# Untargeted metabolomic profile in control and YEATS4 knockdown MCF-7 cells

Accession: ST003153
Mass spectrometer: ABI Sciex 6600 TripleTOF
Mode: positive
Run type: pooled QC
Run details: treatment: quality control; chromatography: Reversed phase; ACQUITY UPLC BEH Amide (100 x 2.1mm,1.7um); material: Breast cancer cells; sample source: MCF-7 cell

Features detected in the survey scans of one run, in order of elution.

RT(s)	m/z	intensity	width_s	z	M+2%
310	102.094	5.2e3	19	-	-
310	188.080	4.2e3	11	1	7
310	554.292	2.0e3	3	1	-
310	555.094	2.0e3	3	1	20
310	267.118	1.6e3	4	-	-
311	204.130	7.3e3	14	-	-
311	309.150	3.3e3	16	1	8
311	258.118	3.1e3	3	-	-
311	296.075	2.6e3	3	-	-
311	166.092	2.2e3	8	-	-
311	577.684	1.8e3	3	2	-
312	217.126	9.5e3	5	-	-
312	248.159	3.2e3	4	1	-
313	144.107	8.4e3	4	1	-
313	150.063	3.4e3	16	1	-
313	841.298	3.0e3	4	1	-
313	449.236	2.9e3	2	1	-
313	531.299	2.3e3	4	1	-
313	607.212	2.1e3	4	1	24
313	569.256	1.8e3	4	1	17
314	203.146	4.1e3	5	-	-
314	320.176	1.6e3	3	-	-
315	288.213	2.1e3	8	1	-
315	72.083	1.4e4	13	1	-
315	118.090	1.3e4	18	-	-
315	165.060	3.9e3	16	-	-
316	98.978	1.1e4	21	-	-
316	140.006	3.0e3	22	-	-
316	207.103	2.5e3	5	-	-
317	455.219	2.5e3	4	-	-
317	208.176	1.8e3	23	-	-
318	748.786	8.4e3	3	2	-
318	729.810	7.0e3	4	2	-
318	182.087	5.1e3	16	-	-
318	215.146	3.9e3	20	-	-
318	456.335	3.3e3	9	1	-
318	988.516	2.8e3	4	1	-
318	327.019	2.1e3	12	1	-
318	130.090	1.6e3	7	-	-
319	241.164	8.2e3	23	-	-
319	305.136	3.8e3	15	-	-
319	205.093	3.3e3	26	-	-
319	133.036	2.5e3	13	-	-
319	152.075	2.4e3	15	-	-
319	129.069	2.0e3	4	-	-
319	408.213	1.8e3	3	-	-
319	741.779	8.1e3	4	2	-
319	148.047	7.1e3	16	-	-
319	136.066	6.5e3	11	-	-
319	826.838	5.6e3	4	2	-
319	250.997	4.1e3	9	-	-
319	279.170	2.6e3	18	1	-
319	389.218	2.4e3	3	-	-
319	295.140	2.2e3	7	-	-
320	722.802	1.0e4	3	2	-
320	807.860	7.7e3	4	2	-
320	289.060	5.2e3	10	1	-
320	606.196	4.9e3	4	2	-
320	123.059	3.8e3	12	-	-
320	733.791	2.8e3	3	2	-
320	128.074	2.3e3	10	-	-
320	378.148	2.3e3	4	1	-
320	217.115	1.9e3	6	-	-
321	587.217	1.3e4	4	2	-
321	1135.475	5.3e3	4	1	25
321	1028.418	3.1e3	3	-	-
321	936.494	2.8e3	3	1	-
321	714.814	2.4e3	3	2	-
321	598.209	2.3e3	4	2	-
321	1066.374	2.1e3	3	-	-
321	703.819	2.0e3	4	2	-
321	588.718	1.8e3	4	-	-
322	245.159	7.5e3	4	1	-
322	502.125	7.3e3	3	-	-
322	92.019	6.9e3	3	-	-
322	185.945	4.4e3	3	-	-
322	184.079	4.0e3	10	-	-
322	234.142	3.5e3	3	-	-
322	579.230	3.0e3	3	2	-
322	386.128	2.9e3	3	-	-
322	160.102	2.8e3	10	-	-
322	438.193	2.6e3	4	1	-
322	1097.520	2.5e3	3	1	18
322	213.131	2.4e3	8	-	-
322	375.113	2.4e3	9	1	-
322	161.096	2.3e3	3	-	-
322	144.070	2.2e3	3	-	-
322	558.095	2.1e3	3	-	-
322	568.238	1.8e3	3	-	-
322	369.227	1.7e3	5	-	-
322	446.153	1.7e3	5	1	-
323	68.052	1.3e4	3	-	-
323	443.232	4.0e3	3	-	-
323	481.189	3.7e3	3	-	-
323	156.082	3.1e3	5	-	-
323	175.125	3.1e3	5	-	-
323	155.086	2.6e3	3	-	-
324	217.057	9.9e3	2	-	-
324	188.030	4.7e3	4	-	-
324	128.005	3.0e3	3	-	-
324	227.122	2.9e3	5	-	-
324	201.078	1.6e3	4	-	-
324	143.122	1.9e3	4	-	-
324	402.176	1.7e3	4	-	-
325	432.187	1.0e4	5	1	19
325	330.154	3.7e3	5	-	-
325	83.012	3.2e3	27	-	-
325	178.092	2.8e3	5	-	-
325	678.368	2.5e3	4	-	-
325	295.114	2.0e3	3	-	-
325	313.124	1.6e3	4	-	-
326	285.140	1.1e4	4	-	-
326	525.305	9.7e3	3	1	-
326	563.259	7.7e3	3	-	-
326	115.053	6.9e3	5	-	-
326	694.338	6.3e3	3	1	18
326	416.216	5.0e3	3	-	-
326	394.231	4.7e3	3	-	-
326	152.026	4.4e3	6	-	-
326	826.417	4.1e3	3	-	-
326	207.995	4.0e3	4	-	-
326	339.071	3.0e3	4	-	-
326	470.145	1.9e3	4	-	-
326	809.444	1.6e3	3	-	-
326	301.113	1.0e4	4	1	-
326	131.683	9.3e3	5	-	-
326	285.024	7.9e3	2	-	-
326	212.040	5.7e3	3	-	-
326	269.050	3.9e3	4	-	-
326	230.054	1.8e3	2	-	-
327	323.098	4.1e3	3	-	-
327	87.057	3.4e3	4	-	-
328	502.131	2.1e3	3	-	-
328	242.167	1.6e3	22	-	-
328	672.384	3.0e3	2	-	-
328	204.129	2.4e3	3	-	-
328	71.954	2.2e3	21	-	-
329	136.053	1.6e4	3	-	-
329	351.083	1.6e4	3	-	-
329	84.046	1.2e4	3	-	-
329	299.064	1.1e4	3	-	-
329	180.008	8.2e3	3	-	-
329	731.355	8.1e3	3	-	-
329	211.113	6.5e3	3	-	-
329	158.122	4.8e3	5	-	-
329	70.067	3.9e3	3	-	-
329	184.079	3.5e3	3	-	-
329	156.081	2.5e3	3	-	-
329	335.107	1.6e4	3	-	-
329	176.046	4.2e3	3	-	-
329	230.194	4.0e3	3	-	-
329	175.125	2.9e3	3	-	-
329	240.024	2.4e3	2	-	-
329	110.075	1.8e3	2	-	-
330	493.058	8.8e3	3	-	-
331	291.986	1.0e4	3	-	-
331	373.994	9.4e3	3	-	-
331	168.952	7.9e3	3	-	-
331	456.000	5.7e3	3	-	-
331	318.912	5.0e3	3	-	-
331	518.004	4.1e3	3	-	-
332	321.998	1.4e4	8	-	-
332	410.054	1.3e4	7	-	-
332	256.024	1.0e4	5	-	-
332	200.075	9.5e3	2	-	-
332	223.996	4.8e3	5	-	-
332	216.029	4.1e3	7	-	-
332	353.015	3.3e3	4	-	-
332	620.012	3.1e3	8	-	-
333	125.025	1.6e4	4	-	-
333	404.004	7.7e3	7	-	-
333	430.119	7.3e3	4	-	-
333	608.014	2.3e3	7	-	-
334	492.061	1.7e4	7	-	-
334	540.968	1.5e4	7	1	-
334	462.049	1.5e4	7	1	-
334	266.107	1.4e4	5	-	-
334	486.010	9.7e3	7	-	-
334	62.983	6.7e3	10	-	-
334	534.430	3.2e3	7	-	-
334	512.126	3.0e3	4	-	-
334	823.485	2.8e3	3	-	-
334	700.474	2.7e3	5	-	-
334	811.953	2.7e3	7	-	-
334	458.963	1.5e4	7	-	-
334	622.976	1.5e4	6	-	-
334	468.966	1.4e4	6	2	-
334	650.517	1.4e4	4	2	-
334	656.073	1.2e4	7	-	-
334	974.964	1.1e4	6	1	-
334	786.993	9.4e3	4	1	-
334	510.468	9.0e3	7	-	-
334	686.463	8.7e3	6	2	-
334	708.069	8.2e3	5	-	-
334	892.960	7.5e3	6	1	-
334	932.482	6.8e3	5	-	-
334	563.455	6.8e3	7	-	-
334	955.949	6.4e3	6	-	-
334	790.076	6.2e3	5	-	-
334	284.984	5.4e3	7	-	-
334	439.943	5.4e3	6	-	-
334	676.516	4.9e3	3	-	-
334	594.507	4.8e3	5	-	-
334	688.495	4.6e3	5	-	-
334	635.510	4.6e3	3	-	-
334	553.504	4.5e3	4	-	-
334	524.481	4.4e3	4	-	-
334	997.449	4.2e3	5	2	-
334	606.490	4.1e3	4	-	-
334	788.971	3.7e3	6	-	-
334	954.088	3.6e3	3	-	-
334	647.493	3.6e3	4	-	-
334	956.446	3.4e3	5	-	-
334	577.468	3.0e3	5	-	-
334	1190.986	2.8e3	3	-	-
334	869.997	2.4e3	7	-	-
335	539.492	1.7e4	5	-	-
335	878.999	1.7e4	4	2	-
335	773.030	1.7e4	4	2	-
335	660.990	1.6e4	6	-	-
335	580.494	1.6e4	5	2	-
335	1195.045	1.6e4	4	1	-
335	931.983	1.6e4	4	-	-
335	703.504	1.6e4	4	-	-
335	914.942	1.5e4	6	1	-
335	473.016	1.5e4	6	-	-
335	896.041	1.4e4	4	1	-
335	756.491	1.4e4	5	-	-
335	908.022	1.4e4	4	2	-
335	621.500	1.4e4	5	-	-
335	861.957	1.4e4	4	1	-
335	785.510	1.4e4	3	-	-
335	902.959	1.3e4	4	2	-
335	961.005	1.3e4	4	2	-
335	1002.010	1.3e4	4	1	-
335	574.935	1.2e4	6	-	-
335	867.515	1.2e4	4	-	-
335	1160.963	1.2e4	5	1	26
335	1171.082	1.2e4	4	1	-
335	592.477	1.2e4	5	-	-
335	674.482	1.2e4	5	2	-
335	855.034	1.2e4	3	2	-
335	742.999	1.2e4	6	-	-
335	1013.991	1.2e4	4	1	-
335	838.495	1.1e4	4	-	-
335	626.063	1.1e4	5	1	-
335	1084.017	1.1e4	3	-	-
335	738.080	1.0e4	5	1	-
335	978.050	9.7e3	4	1	-
335	814.532	9.7e3	3	2	-
335	1043.013	9.3e3	4	2	-
335	990.027	8.9e3	3	2	-
335	809.470	8.9e3	4	-	-
335	891.481	8.5e3	5	2	-
335	1166.025	8.5e3	3	-	-
335	768.469	8.5e3	6	2	-
335	1096.000	8.4e3	4	2	-
335	920.500	8.3e3	4	2	-
335	1119.959	8.2e3	4	-	-
335	1033.014	7.8e3	5	1	-
335	937.044	7.6e3	3	-	-
335	949.524	7.3e3	3	-	-
335	1056.976	7.2e3	6	1	-
335	1066.971	7.2e3	4	1	-
335	1002.509	7.2e3	4	2	-
335	896.543	7.2e3	3	2	-
335	1014.494	7.1e3	4	-	-
335	973.488	7.0e3	4	2	-
335	1084.520	6.8e3	3	-	-
335	1060.056	6.8e3	3	-	-
335	1072.034	6.8e3	3	2	-
335	902.093	6.6e3	5	-	-
335	820.087	6.6e3	5	-	-
335	862.460	6.4e3	5	2	-
335	739.447	6.3e3	6	2	-
335	1125.017	6.2e3	3	2	-
335	582.526	6.2e3	3	-	-
335	1037.955	6.0e3	5	1	-
335	1031.531	6.0e3	3	-	-
335	1178.002	5.9e3	3	-	-
335	766.958	5.9e3	7	-	-
335	1055.493	5.9e3	3	2	-
335	802.050	5.8e3	3	-	-
335	1019.050	5.6e3	3	-	-
335	872.082	5.6e3	5	1	-
335	1113.542	5.4e3	3	2	-
335	884.059	5.4e3	3	2	-
335	944.464	5.4e3	4	-	-
335	780.451	5.3e3	5	2	-
335	597.535	5.2e3	4	-	-
335	1137.497	5.1e3	3	2	-
335	761.546	5.1e3	3	-	-
335	720.546	4.9e3	3	-	-
335	129.960	4.9e3	9	-	-
335	1108.479	4.6e3	4	-	-
335	380.043	4.6e3	7	-	-
335	638.535	4.6e3	3	-	-
335	1154.043	4.5e3	3	-	-
335	556.526	4.5e3	3	-	-
335	984.104	4.4e3	4	-	-
335	1195.549	4.3e3	3	2	-
335	811.506	4.0e3	3	-	-
335	427.965	4.0e3	8	-	-
335	1036.098	4.0e3	3	-	-
335	1079.458	3.9e3	4	2	-
335	1172.943	3.8e3	4	-	-
335	1090.939	3.8e3	4	-	-
335	717.517	3.8e3	3	-	-
335	268.189	3.6e3	6	-	-
335	1120.464	3.4e3	4	-	-
335	301.152	3.2e3	13	-	-
335	998.928	3.2e3	6	-	-
335	618.467	3.1e3	3	-	-
335	741.481	3.1e3	3	-	-
335	930.972	2.8e3	6	-	-
335	848.967	2.7e3	5	-	-
335	522.944	2.1e3	7	-	-
336	996.949	1.5e4	6	1	-
336	738.947	1.5e4	6	1	-
336	779.950	1.3e4	6	1	-
336	697.945	1.3e4	6	-	-
336	1078.956	1.3e4	6	1	-
336	391.009	1.3e4	6	-	-
336	615.938	1.3e4	6	1	-
336	820.957	1.2e4	5	2	-
336	656.940	1.2e4	6	-	-
336	943.965	1.1e4	4	-	-
336	984.968	1.0e4	4	2	-
336	850.475	9.0e3	5	-	-
336	727.467	8.9e3	6	-	-
336	1025.971	8.6e3	4	2	-
336	645.459	8.3e3	6	-	-
336	1107.978	7.9e3	4	-	-
336	709.927	7.0e3	6	-	-
336	1148.984	6.1e3	3	2	-
336	825.005	5.9e3	6	-	-
336	698.443	5.3e3	6	-	-
336	353.019	5.1e3	3	-	-
336	1102.918	5.0e3	6	-	-
336	907.012	5.0e3	5	-	-
336	1008.929	4.6e3	5	-	-
336	616.438	4.6e3	7	2	-
336	1049.934	4.6e3	5	-	-
336	657.441	4.5e3	7	-	-
336	1080.938	4.2e3	6	-	-
336	1138.982	4.0e3	5	-	-
336	202.976	3.9e3	7	-	-
336	926.925	3.8e3	5	-	-
336	1034.991	3.7e3	6	-	-
336	659.472	3.5e3	5	-	-
336	1066.107	3.3e3	3	-	-
336	427.004	3.2e3	7	-	-
336	833.434	3.0e3	5	-	-
336	1161.459	2.4e3	4	2	-
336	1050.439	2.4e3	3	-	-
336	583.025	2.1e3	5	-	-
336	810.953	1.2e4	6	-	-
336	533.930	1.1e4	7	-	-
336	728.947	1.1e4	7	-	-
336	873.940	9.6e3	6	-	-
336	791.930	8.3e3	6	2	-
336	627.917	7.9e3	6	-	-
336	684.954	7.4e3	7	-	-
336	545.911	7.1e3	7	-	-
336	844.914	6.2e3	6	-	-
336	938.904	6.0e3	6	-	-
336	1184.927	5.7e3	5	-	-
336	774.891	5.5e3	7	-	-
336	856.895	5.3e3	6	-	-
336	885.921	5.2e3	6	-	-
336	915.446	5.1e3	6	2	-
336	219.080	5.0e3	5	-	-
336	1020.915	4.7e3	6	-	-
336	680.904	4.6e3	6	-	-
336	976.943	4.6e3	6	-	-
336	967.930	4.6e3	6	2	-
336	451.925	4.3e3	7	-	-
336	874.439	4.3e3	5	2	-
336	575.434	4.2e3	7	-	-
336	956.943	4.1e3	6	-	-
336	803.913	4.0e3	6	-	-
336	481.449	4.0e3	5	-	-
336	1131.944	4.0e3	4	-	-
336	1058.955	3.8e3	6	-	-
336	762.910	3.7e3	6	-	-
336	1038.453	3.7e3	4	-	-
336	721.905	3.6e3	6	-	-
336	952.979	3.6e3	5	-	-
336	790.922	3.4e3	6	-	-
336	870.977	3.2e3	6	-	-
336	657.074	3.0e3	7	-	-
336	509.011	2.8e3	7	-	-
336	587.415	2.7e3	6	-	-
336	1009.431	2.7e3	4	-	-
336	493.426	2.5e3	7	-	-
336	1036.973	2.0e3	4	-	-
337	586.914	1.5e4	7	-	-
337	492.925	1.2e4	6	-	-
337	438.932	1.1e4	8	-	-
337	376.956	1.1e4	7	-	-
